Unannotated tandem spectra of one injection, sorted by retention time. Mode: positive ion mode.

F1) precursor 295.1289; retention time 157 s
295.1290  1.00
293.0976  0.11
292.0978  0.11
282.0343  0.09
278.1352  0.08
276.1562  0.08
259.1595  0.08
259.0775  0.10
231.0301  0.10
217.1027  0.08
215.1475  0.13
214.1137  0.09
173.1458  0.11
166.0860  0.09
163.0742  0.08
132.0620  0.10
128.0224  0.10
120.0770  0.10
115.0402  0.18
107.0847  0.08
98.9589  0.10
85.0639  0.09

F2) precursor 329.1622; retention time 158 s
323.2037  0.33
269.1377  1.00
237.0299  0.32
233.1498  0.33
224.1118  0.30
221.0984  0.34
215.1100  0.82
215.0683  0.47
209.1970  0.40
208.0887  0.31
185.1006  0.33
183.0804  0.31
173.0636  0.62
165.1547  0.30
159.0778  0.33
151.0848  0.29
149.0960  0.51
149.0614  0.53
148.8767  0.32
107.0846  0.32
107.0507  0.46
107.0209  0.30

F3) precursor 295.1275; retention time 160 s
279.1837  0.57
278.1240  0.59
277.1210  1.00
260.1933  0.47
252.1975  0.46
250.0459  0.49
217.1260  0.60
197.1167  0.48
165.1241  0.47
163.0513  0.57
153.0975  0.55
151.0359  0.48
133.0680  0.52
133.0515  0.46
121.9247  0.56
121.0920  0.43
120.0813  0.84
117.0553  0.43
116.0658  0.67
109.0631  0.50
96.0537  0.52
84.0439  0.47

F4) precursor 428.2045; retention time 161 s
428.2049  1.00
426.2306  0.10
410.2742  0.10
410.2258  0.11
377.2370  0.10
367.1775  0.10
351.0961  0.12
297.0691  0.12
267.1594  0.11
258.1057  0.11
245.1369  0.10
215.1381  0.11
207.1322  0.10
185.0675  0.10
184.0995  0.10
184.0737  0.67
179.0815  0.09
171.1480  0.11
167.0765  0.11
167.0463  0.11
104.1062  0.30
103.0362  0.10

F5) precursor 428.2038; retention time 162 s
428.2061  0.84
426.2512  0.15
411.7533  0.17
409.2511  0.14
393.2122  0.16
342.1472  0.16
267.1595  0.20
234.0830  0.18
201.9495  0.15
193.0892  0.18
191.1015  0.15
184.0738  1.00
173.1355  0.19
169.1049  0.17
163.0362  0.17
145.1003  0.18
143.1339  0.21
135.0786  0.16
107.0889  0.21
104.1097  0.34
96.9952  0.14
95.0899  0.17

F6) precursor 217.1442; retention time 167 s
217.1456  0.64
201.1536  0.46
201.0944  0.45
199.1063  0.43
199.0698  0.39
198.1229  0.38
196.0856  0.41
193.0990  0.37
189.0924  0.46
188.0987  0.44
186.0670  0.37
174.0691  0.52
173.0769  1.00
159.0828  0.37
157.1183  0.46
156.0760  0.51
155.0688  0.79
155.0471  0.54
131.1066  0.44
125.0964  0.45
113.0955  0.68
97.1009  0.39

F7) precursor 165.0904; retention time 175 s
165.0871  0.28
149.0782  0.33
149.0176  0.41
135.0486  0.19
131.0952  0.44
124.0789  0.26
123.0819  1.00
123.0624  0.35
120.0858  0.27
95.0840  0.31
89.0628  0.33

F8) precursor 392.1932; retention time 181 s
373.6624  0.16
355.0591  0.17
339.1714  0.17
329.1782  0.17
309.1157  0.16
293.2678  0.16
261.1517  0.26
260.1479  1.00
249.1573  0.17
247.1781  0.18
199.1483  0.16
195.1044  0.24
193.0867  0.29
183.1030  0.16
177.0938  0.39
174.1019  0.16
173.0648  0.16
163.0793  0.16
142.0987  0.17
137.1427  0.17
137.0628  0.20
107.0724  0.22

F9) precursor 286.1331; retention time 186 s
286.1335  1.00
284.2220  0.29
269.1320  0.78
268.1285  0.26
253.1412  0.39
247.1062  0.27
225.1608  0.26
216.0554  0.26
209.1167  0.46
183.1021  0.29
178.0958  0.33
173.0962  0.26
165.1319  0.25
159.9617  0.24
147.0921  0.27
139.0559  0.34
137.0705  0.31
121.0615  0.27
119.0511  0.26
118.9405  0.25
108.0910  0.23
99.0459  0.31

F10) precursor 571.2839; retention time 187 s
569.2044  0.12
568.2657  0.12
423.2029  0.26
405.1907  0.21
343.1025  0.16
310.1522  0.16
309.1465  1.00
308.1570  0.17
307.1535  0.15
288.1364  0.12
285.1297  0.37
267.1549  0.16
261.0632  0.11
219.1007  0.18
208.1053  0.11
204.0879  0.12
199.0595  0.15
193.0860  0.13
187.0804  0.14
183.0725  0.11
181.0855  0.20
181.0524  0.23

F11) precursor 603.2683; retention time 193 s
507.6806  0.14
417.2206  0.14
417.1752  0.19
416.1626  0.29
415.1638  1.00
331.1132  0.17
311.1846  0.18
296.1446  0.13
265.1041  0.24
263.1196  0.19
263.0826  0.49
248.1376  0.21
245.0685  0.73
227.0592  0.27
211.0976  0.16
206.0909  0.14
205.0844  0.19
203.0639  0.16
181.0469  0.17
173.0673  0.16
167.0718  0.20
111.0457  0.13

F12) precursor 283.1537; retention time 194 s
281.1669  0.55
279.0538  0.66
265.1798  0.92
265.1455  0.52
261.0418  1.00
249.1507  0.60
247.1324  0.54
235.1912  0.52
223.1309  0.54
210.0664  0.55
206.1205  0.53
203.1036  0.58
183.9800  0.55
183.1025  0.80
181.0847  0.54
161.0950  0.59
136.0831  0.69
133.0323  0.75
125.0577  0.52
109.1019  0.55
101.0581  0.54
95.0859  0.54

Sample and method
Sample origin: Homo sapiens
Instrument: maXis
Clinical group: healthy
Treatment: personal products resumed
Time: week 9
Method: C18 positive ESI, maXis Q-TOF
Material: skin swab, Face
Data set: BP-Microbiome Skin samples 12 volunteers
